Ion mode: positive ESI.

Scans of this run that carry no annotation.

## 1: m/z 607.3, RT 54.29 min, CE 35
579.4 2
575.2 6
548.4 13
547.3 100
395.3 10

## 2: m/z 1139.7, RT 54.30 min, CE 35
1121.6 40
1111.6 4
1081.6 100
1053.6 3
1010.7 3

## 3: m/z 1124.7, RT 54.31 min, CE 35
1106.6 26
1105.7 21
1096.7 4
1095.6 3
1066.6 100
1065.7 89
1038.7 4
995.6 8
994.6 8
898.6 2

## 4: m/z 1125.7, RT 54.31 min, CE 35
1107.7 24
1106.7 14
1097.7 3
1067.6 100
1066.6 56
1039.6 3
996.6 5
995.6 5
864.6 2

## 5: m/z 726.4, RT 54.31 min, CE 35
707.3 100
627.2 59
614.4 35
613.3 82
612.0 51
597.7 36
596.5 41
516.5 33
468.7 38
362.2 31

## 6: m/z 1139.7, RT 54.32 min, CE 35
1121.6 38
1111.7 2
1081.6 100
1053.5 3
1010.6 4

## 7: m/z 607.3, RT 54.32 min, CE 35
579.3 4
575.3 5
548.3 15
547.3 100
395.2 11

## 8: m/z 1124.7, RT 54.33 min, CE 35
1106.7 26
1105.7 22
1096.6 4
1095.6 3
1066.6 100
1065.6 99
1038.7 4
1037.6 4
995.7 8
994.6 8

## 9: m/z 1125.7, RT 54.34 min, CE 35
1107.7 20
1106.6 23
1097.6 3
1096.5 3
1067.6 75
1066.6 100
1039.6 3
1038.7 3
996.6 5
995.7 8

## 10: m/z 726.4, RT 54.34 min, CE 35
708.5 38
707.4 35
697.7 35
695.4 34
667.8 34
614.5 39
613.8 48
612.9 100
515.5 36
341.2 32

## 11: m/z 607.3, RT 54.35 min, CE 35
579.4 3
575.3 5
548.3 12
547.3 100
395.2 12

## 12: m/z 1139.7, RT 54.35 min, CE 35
1121.6 42
1111.6 3
1082.7 2
1081.6 100
1081.0 8
1053.5 2
1010.6 5

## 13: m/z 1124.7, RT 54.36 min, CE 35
1106.7 29
1105.6 18
1096.7 3
1095.7 3
1066.6 100
1065.7 85
1038.6 4
1037.7 3
995.7 8
994.6 6

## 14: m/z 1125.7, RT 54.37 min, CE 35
1107.7 25
1106.7 21
1097.7 4
1067.7 100
1066.7 85
1066.1 14
1039.7 4
1038.8 4
996.8 4
995.7 6

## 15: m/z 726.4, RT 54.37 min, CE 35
708.6 23
707.8 36
655.4 51
636.5 25
627.8 33
614.3 27
613.4 100
609.2 34
560.6 36
469.6 31

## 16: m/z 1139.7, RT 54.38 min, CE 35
1121.6 41
1111.7 3
1081.6 100
1053.6 3
1010.5 4

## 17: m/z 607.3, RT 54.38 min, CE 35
579.3 3
575.3 5
548.4 11
547.3 100
395.2 13

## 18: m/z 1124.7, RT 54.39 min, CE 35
1106.6 25
1105.6 24
1096.6 3
1095.6 4
1066.7 90
1065.7 100
1038.7 4
1037.7 3
995.6 6
994.7 7

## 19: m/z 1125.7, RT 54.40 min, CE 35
1107.6 23
1106.7 20
1097.7 3
1096.7 3
1067.6 91
1066.6 100
1039.7 3
1038.7 5
996.7 6
995.6 6

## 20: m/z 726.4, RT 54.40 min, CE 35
708.4 24
707.5 100
681.2 30
667.5 43
622.5 26
613.4 83
545.7 25
509.1 22
432.9 39
353.0 36

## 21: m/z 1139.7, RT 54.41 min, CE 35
1121.6 42
1111.6 3
1081.6 100
1053.8 2
1010.6 3

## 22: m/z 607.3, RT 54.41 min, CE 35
579.3 2
575.3 6
548.4 12
547.3 100
395.2 14

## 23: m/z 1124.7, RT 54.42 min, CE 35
1106.6 26
1105.6 19
1096.8 3
1095.6 3
1066.6 100
1065.7 83
1038.7 5
995.6 7
994.6 7
863.5 3

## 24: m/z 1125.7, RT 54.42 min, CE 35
1107.7 11
1106.7 24
1096.7 3
1067.6 46
1066.6 100
1039.6 2
1038.7 3
996.6 3
995.7 6

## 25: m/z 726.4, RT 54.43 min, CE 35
708.1 76
707.1 60
698.5 57
638.4 40
635.4 46
614.4 51
613.6 100
612.8 70
479.4 50
445.1 43

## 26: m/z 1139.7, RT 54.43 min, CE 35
1121.6 41
1111.7 2
1081.6 100
1053.6 3
1010.5 4

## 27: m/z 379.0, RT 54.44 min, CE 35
310.9 100
310.0 35

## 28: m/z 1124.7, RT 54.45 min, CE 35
1106.7 25
1105.8 14
1096.7 3
1066.6 100
1065.6 58
1038.7 3
995.6 7
994.6 5
864.6 2
863.5 2

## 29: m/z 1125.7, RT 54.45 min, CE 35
1107.7 31
1106.6 18
1097.7 4
1096.6 3
1067.7 100
1066.8 92
1066.0 14
1038.7 3
996.6 6
995.6 7

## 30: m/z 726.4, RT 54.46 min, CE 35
707.6 43
695.2 31
682.4 50
639.8 35
631.8 46
613.8 41
613.1 100
474.5 41
432.3 33
318.1 28
